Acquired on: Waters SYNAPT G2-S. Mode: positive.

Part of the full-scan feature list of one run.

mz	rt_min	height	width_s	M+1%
967.701	13.53	3.6e2	2	-
794.686	13.53	3.5e2	5	64
1157.807	13.53	3.4e2	5	-
785.556	13.53	3.4e2	7	-
1132.783	13.53	3.2e2	6	76
761.919	13.53	3.0e2	6	-
965.699	13.53	2.8e2	7	-
192.160	13.53	2.7e2	1	-
663.458	13.54	4.9e2	9	-
482.407	13.54	4.7e2	5	-
798.627	13.54	4.6e2	11	-
789.577	13.54	4.1e2	2	-
589.481	13.54	4.0e2	10	-
942.732	13.54	3.2e2	5	-
604.535	13.54	3.1e2	1	-
956.724	13.54	2.7e2	3	-
814.606	13.54	2.5e2	1	-
764.643	13.54	2.3e2	2	-
617.513	13.54	3.9e2	9	-
946.780	13.54	3.2e2	5	-
672.527	13.54	2.7e2	4	-
730.935	13.55	5.6e2	2	-
313.274	13.55	4.7e2	6	-
343.296	13.55	4.0e2	19	-
941.689	13.55	3.7e2	5	-
491.371	13.55	3.4e2	3	-
940.692	13.55	3.1e2	4	-
855.600	13.55	2.4e2	2	-
594.760	13.55	2.3e2	4	-
615.491	13.55	5.3e2	9	-
556.444	13.55	4.8e2	3	54
441.295	13.55	4.7e2	8	-
297.240	13.55	4.2e2	2	-
367.336	13.55	3.5e2	8	-
886.720	13.55	3.4e2	3	-
1157.798	13.55	3.0e2	3	-
443.336	13.55	3.0e2	4	-
138.056	13.55	2.8e2	2	-
809.581	13.55	2.6e2	2	-
642.518	13.55	2.4e2	3	-
628.500	13.55	2.4e2	1	-
685.552	13.56	4.1e2	2	-
761.596	13.56	4.0e2	2	74
887.579	13.56	3.6e2	2	-
943.697	13.56	3.3e2	3	-
983.705	13.56	2.9e2	3	-
341.095	13.56	2.9e2	2	-
803.600	13.56	2.8e2	2	-
887.556	13.56	4.4e2	3	-
438.379	13.56	3.0e2	2	-
903.725	13.56	2.8e2	4	-
914.745	13.56	2.7e2	4	-
913.706	13.56	2.6e2	1	-
731.570	13.56	2.5e2	2	-
884.692	13.56	2.4e2	3	-
949.702	13.56	2.3e2	3	-
945.724	13.57	5.6e2	4	-
791.553	13.57	5.0e2	3	-
913.730	13.57	4.1e2	4	-
277.217	13.57	3.6e2	6	-
938.747	13.57	3.3e2	4	-
513.375	13.57	2.5e2	3	-
204.087	13.57	4.6e2	5	-
124.965	13.57	3.5e2	7	-
687.562	13.57	2.9e2	12	-
264.268	13.57	2.9e2	9	-
402.357	13.57	2.3e2	2	-
951.720	13.57	5.6e2	4	-
657.578	13.57	4.9e2	3	-
954.720	13.57	4.8e2	5	-
762.421	13.57	3.4e2	4	-
629.546	13.57	3.4e2	2	-
801.590	13.57	3.2e2	7	-
632.634	13.57	3.2e2	2	-
957.698	13.57	3.0e2	4	-
451.363	13.58	3.7e2	7	-
576.507	13.58	3.7e2	6	-
899.688	13.58	3.4e2	10	-
901.691	13.58	2.7e2	2	83
144.066	13.58	2.7e2	16	-
329.314	13.58	2.3e2	1	-
913.746	13.58	5.0e2	7	-
942.704	13.58	4.2e2	3	-
967.715	13.58	3.9e2	2	-
885.727	13.58	3.8e2	1	-
327.234	13.58	3.6e2	9	-
417.335	13.58	3.5e2	5	-
279.229	13.58	3.1e2	2	-
984.723	13.58	2.9e2	8	-
932.712	13.58	2.8e2	3	-
571.463	13.58	2.7e2	2	-
664.453	13.58	2.6e2	3	-
139.124	13.58	2.5e2	8	-
897.673	13.58	2.3e2	2	-
631.625	13.59	5.2e2	5	-
512.410	13.59	4.6e2	1	37
955.696	13.59	4.3e2	5	-
730.572	13.59	4.3e2	3	-
787.597	13.59	3.9e2	2	-
183.194	13.59	2.8e2	3	-
140.003	13.59	2.4e2	2	-
797.623	13.59	5.0e2	14	-
784.578	13.59	3.8e2	5	-
746.558	13.59	3.8e2	5	-
946.710	13.59	3.8e2	2	-
377.327	13.59	3.6e2	7	-
207.101	13.59	3.2e2	2	-
888.570	13.59	2.8e2	3	-
717.562	13.59	2.7e2	3	-
936.731	13.59	2.5e2	4	-
721.501	13.59	2.4e2	3	-
578.521	13.59	5.4e2	4	-
761.920	13.59	5.1e2	5	-
817.583	13.59	4.6e2	3	-
195.123	13.59	4.5e2	8	-
803.601	13.59	3.1e2	3	-
640.586	13.59	2.7e2	7	-
971.676	13.59	2.5e2	4	-
904.762	13.59	2.3e2	2	-
791.589	13.60	3.6e2	3	-
814.613	13.60	2.5e2	4	-
370.356	13.60	2.4e2	3	-
556.440	13.60	5.6e2	6	-
1132.793	13.60	5.0e2	6	-
368.425	13.60	4.1e2	5	-
429.320	13.60	3.1e2	4	-
820.644	13.60	3.1e2	14	-
658.506	13.60	5.2e2	3	-
631.493	13.60	3.5e2	18	-
801.587	13.60	3.2e2	3	-
957.729	13.60	3.0e2	4	-
887.563	13.60	2.9e2	4	-
522.596	13.60	2.8e2	3	-
441.301	13.61	4.0e2	3	-
601.520	13.61	3.7e2	13	-
967.721	13.61	3.6e2	4	-
589.487	13.61	3.2e2	4	-
959.731	13.61	3.1e2	4	-
455.338	13.61	3.0e2	3	-
773.593	13.61	3.0e2	6	-
495.387	13.61	2.7e2	5	-
383.311	13.61	2.6e2	7	-
907.682	13.61	2.6e2	3	-
799.614	13.61	2.4e2	4	-
945.781	13.61	4.7e2	14	-
771.617	13.61	4.6e2	3	-
783.607	13.61	3.5e2	3	-
969.719	13.61	3.0e2	4	-
687.546	13.61	2.9e2	4	-
549.487	13.61	2.9e2	4	-
601.473	13.61	2.5e2	5	-
853.654	13.61	2.4e2	3	-
341.306	13.61	2.2e2	3	-
761.597	13.63	5.0e2	4	-
605.477	13.63	3.3e2	5	-
405.357	13.63	3.2e2	11	-
339.289	13.63	2.8e2	4	-
812.624	13.63	2.7e2	6	-
730.565	13.64	3.9e2	6	-
758.913	13.64	3.0e2	5	-
955.680	13.64	2.8e2	3	-
586.591	13.64	2.6e2	4	-
151.097	13.65	5.0e2	8	-
604.540	13.65	4.9e2	3	-
746.564	13.65	4.4e2	6	-
813.546	13.65	4.0e2	7	-
930.753	13.65	3.8e2	2	-
907.697	13.65	3.6e2	6	-
623.291	13.65	3.4e2	4	-
421.350	13.65	3.3e2	4	-
764.641	13.65	2.5e2	3	-
297.241	13.65	5.6e2	3	-
787.582	13.65	4.7e2	4	-
942.726	13.65	4.6e2	4	-
385.290	13.65	4.4e2	12	-
594.335	13.65	4.3e2	3	-
794.680	13.65	4.2e2	7	-
813.600	13.65	4.0e2	2	-
171.149	13.65	3.9e2	7	-
118.042	13.65	3.6e2	6	-
834.617	13.65	3.4e2	6	-
325.214	13.65	2.5e2	4	-
799.557	13.65	4.9e2	2	-
772.610	13.65	4.7e2	13	-
923.691	13.65	4.6e2	4	-
338.343	13.65	4.1e2	9	-
945.711	13.65	3.6e2	3	-
762.418	13.65	3.3e2	3	-
790.599	13.65	2.8e2	4	-
612.354	13.65	2.7e2	3	-
897.661	13.65	2.6e2	1	-
815.605	13.65	2.5e2	3	-
393.301	13.66	5.6e2	2	-
909.548	13.66	4.3e2	2	-
443.333	13.66	4.3e2	3	-
505.352	13.66	3.7e2	3	-
1158.811	13.66	3.4e2	6	-
747.560	13.66	3.2e2	2	-
762.597	13.66	3.2e2	2	-
187.145	13.66	3.0e2	4	-
803.564	13.66	2.8e2	1	-
438.382	13.66	2.6e2	3	-
372.348	13.66	2.5e2	2	-
268.264	13.66	4.8e2	7	-
887.553	13.66	4.6e2	2	-
955.758	13.66	4.2e2	7	-
928.741	13.66	3.8e2	4	-
959.714	13.66	3.5e2	7	-
663.463	13.66	3.3e2	3	-
837.660	13.66	2.4e2	6	-
482.402	13.67	5.3e2	5	-
381.248	13.67	3.5e2	2	-
319.285	13.67	3.4e2	13	-
666.639	13.67	3.4e2	7	-
658.517	13.67	3.2e2	2	-
985.737	13.67	2.6e2	2	-
790.583	13.67	5.1e2	1	-
642.523	13.67	4.1e2	3	-
576.507	13.67	3.3e2	1	-
817.570	13.67	3.3e2	12	-
659.512	13.67	3.2e2	6	-
717.525	13.67	3.1e2	3	-
943.690	13.67	3.0e2	2	-
402.360	13.67	2.7e2	5	-
781.671	13.67	2.6e2	1	-
594.344	13.67	4.7e2	4	-
951.712	13.67	3.7e2	1	-
350.252	13.67	2.8e2	3	-
761.588	13.68	4.8e2	6	-
313.178	13.68	4.5e2	2	-
969.739	13.68	3.2e2	1	-
687.563	13.68	2.9e2	3	-
571.460	13.68	2.9e2	5	-
853.654	13.68	2.5e2	1	-
403.319	13.68	5.1e2	3	-
751.233	13.68	4.4e2	4	-
819.653	13.68	3.8e2	2	-
794.695	13.68	3.4e2	1	-
813.567	13.68	2.9e2	3	-
421.353	13.68	2.9e2	4	-
881.681	13.68	2.5e2	2	-
341.308	13.68	2.4e2	2	-
644.501	13.68	2.4e2	2	-
393.306	13.68	2.3e2	2	-
603.527	13.68	4.9e2	2	-
928.691	13.68	4.5e2	4	-
923.695	13.68	4.3e2	1	-
377.328	13.68	3.9e2	6	-
522.596	13.68	3.6e2	5	-
186.076	13.68	3.6e2	8	-
124.087	13.68	3.6e2	7	-
869.724	13.68	2.6e2	3	-
607.566	13.68	2.5e2	2	-
879.671	13.68	2.5e2	2	-
731.935	13.69	4.8e2	2	-
953.720	13.69	3.9e2	3	-
494.393	13.69	3.1e2	6	-
762.588	13.69	2.9e2	2	-
901.702	13.69	2.5e2	3	-
743.946	13.69	4.7e2	1	121
944.714	13.69	4.4e2	5	-
657.580	13.69	3.4e2	14	-
957.698	13.69	3.2e2	2	-
949.709	13.69	2.6e2	6	-
762.426	13.69	2.5e2	2	-
903.724	13.69	2.5e2	2	-
613.486	13.70	3.6e2	5	-
612.346	13.70	3.0e2	2	-
606.609	13.70	2.9e2	3	-
939.700	13.70	2.3e2	3	-
604.541	13.70	5.5e2	2	-
482.405	13.70	5.1e2	5	-
686.548	13.70	4.6e2	8	-
341.304	13.70	2.9e2	7	-
991.718	13.70	2.8e2	3	-
126.055	13.70	4.9e2	2	-
926.708	13.70	4.1e2	3	-
887.731	13.70	4.1e2	7	-
629.551	13.70	4.1e2	5	-
134.069	13.70	4.0e2	14	-
744.946	13.70	3.5e2	3	-
774.928	13.70	2.8e2	2	-
955.696	13.70	2.6e2	3	-
931.695	13.70	2.3e2	2	-
985.715	13.70	2.3e2	2	-
366.139	13.71	3.6e2	7	-
958.684	13.71	3.0e2	6	-
845.579	13.71	2.7e2	4	-
785.582	13.71	2.6e2	5	-
970.733	13.71	2.6e2	2	-
935.738	13.71	2.4e2	1	-
945.711	13.72	4.2e2	2	-
491.376	13.72	2.9e2	7	-
730.567	13.72	4.2e2	3	-
897.665	13.72	4.0e2	5	-
483.367	13.72	3.2e2	3	-
942.693	13.72	3.2e2	4	-
443.334	13.72	3.0e2	2	-
901.691	13.72	2.5e2	7	-
813.613	13.72	2.5e2	5	-
913.733	13.73	4.1e2	5	-
815.568	13.73	2.6e2	5	-
952.743	13.73	2.4e2	4	-
837.624	13.73	2.3e2	2	-
942.712	13.73	5.0e2	6	-
615.485	13.73	4.5e2	3	-
737.943	13.73	3.8e2	5	-
468.382	13.73	3.7e2	2	-
647.342	13.73	3.5e2	8	-
769.598	13.73	3.2e2	10	-
619.622	13.73	3.2e2	11	-
781.673	13.73	3.1e2	2	-
774.598	13.73	3.0e2	1	-
325.214	13.73	3.0e2	3	-
118.042	13.73	2.8e2	2	-
975.719	13.73	2.8e2	1	-
691.510	13.73	2.5e2	3	-
399.307	13.73	2.4e2	3	-
887.570	13.73	5.5e2	4	-
731.939	13.73	4.2e2	3	-
943.694	13.73	4.1e2	7	-
956.738	13.73	4.0e2	3	-
817.582	13.73	3.6e2	6	-
784.575	13.73	3.1e2	7	-
784.662	13.73	2.4e2	3	-
327.233	13.74	4.6e2	5	-
799.539	13.74	3.8e2	4	-
598.488	13.74	3.3e2	2	-
907.688	13.74	3.2e2	4	-
264.269	13.74	3.0e2	3	-
505.357	13.74	2.8e2	4	-
640.585	13.74	2.4e2	5	-
857.595	13.74	2.4e2	3	-
747.921	13.74	2.3e2	3	-
914.751	13.74	3.8e2	7	-
1145.799	13.74	3.0e2	9	-
809.589	13.74	2.9e2	4	-
597.493	13.74	2.8e2	4	-
580.538	13.77	4.8e2	12	-
792.563	13.77	3.4e2	7	-
195.124	13.77	3.1e2	5	-
764.637	13.77	3.1e2	5	-
664.455	13.77	3.1e2	5	-
835.641	13.77	3.1e2	6	-
282.280	13.77	2.8e2	7	-
770.594	13.77	2.3e2	4	-
904.754	13.77	2.3e2	6	-
925.709	13.77	5.7e2	8	-
591.498	13.77	4.3e2	7	-
886.720	13.77	3.7e2	4	-
158.097	13.77	3.2e2	3	-
370.354	13.77	3.2e2	8	-
773.607	13.77	2.6e2	5	-
730.572	13.77	2.4e2	2	-
149.024	13.77	5.4e2	9	-
355.284	13.77	4.8e2	4	-
170.129	13.77	4.6e2	6	-
955.742	13.77	4.3e2	5	-
949.718	13.77	2.9e2	7	-
955.684	13.77	2.7e2	5	-
256.264	13.78	5.7e2	5	-
943.724	13.78	5.3e2	10	-
813.588	13.78	5.2e2	8	-
329.250	13.78	5.1e2	10	-
971.737	13.78	4.1e2	9	-
788.609	13.78	3.1e2	10	-
762.595	13.78	2.6e2	5	-
748.422	13.78	2.4e2	3	-
942.696	13.78	2.3e2	3	-
829.578	13.78	3.9e2	8	-
455.346	13.78	2.6e2	3	-
801.555	13.78	2.5e2	4	-
929.696	13.78	2.4e2	3	-
945.724	13.80	3.8e2	11	-
614.478	13.80	5.3e2	2	-
987.674	13.80	3.2e2	3	-
940.695	13.80	2.9e2	3	-
785.591	13.80	2.4e2	4	-
657.514	13.81	2.7e2	5	-
402.358	13.81	2.4e2	6	-
703.543	13.81	4.9e2	17	-
204.085	13.81	4.8e2	3	-
780.662	13.81	3.2e2	1	-
811.610	13.81	3.1e2	3	-
627.375	13.81	3.0e2	6	-
689.526	13.81	2.7e2	3	-
705.523	13.81	2.6e2	3	-
805.578	13.81	2.3e2	2	-
959.712	13.82	5.5e2	10	-
815.598	13.82	4.3e2	9	-
843.587	13.82	4.2e2	3	-
527.387	13.82	4.0e2	8	-
888.566	13.82	4.0e2	11	-
956.727	13.82	3.8e2	10	-
631.497	13.82	2.9e2	2	-
600.467	13.82	2.6e2	2	-
627.365	13.82	2.6e2	2	-
762.923	13.82	3.5e2	6	-
794.676	13.82	3.4e2	2	-
958.698	13.82	3.0e2	1	-
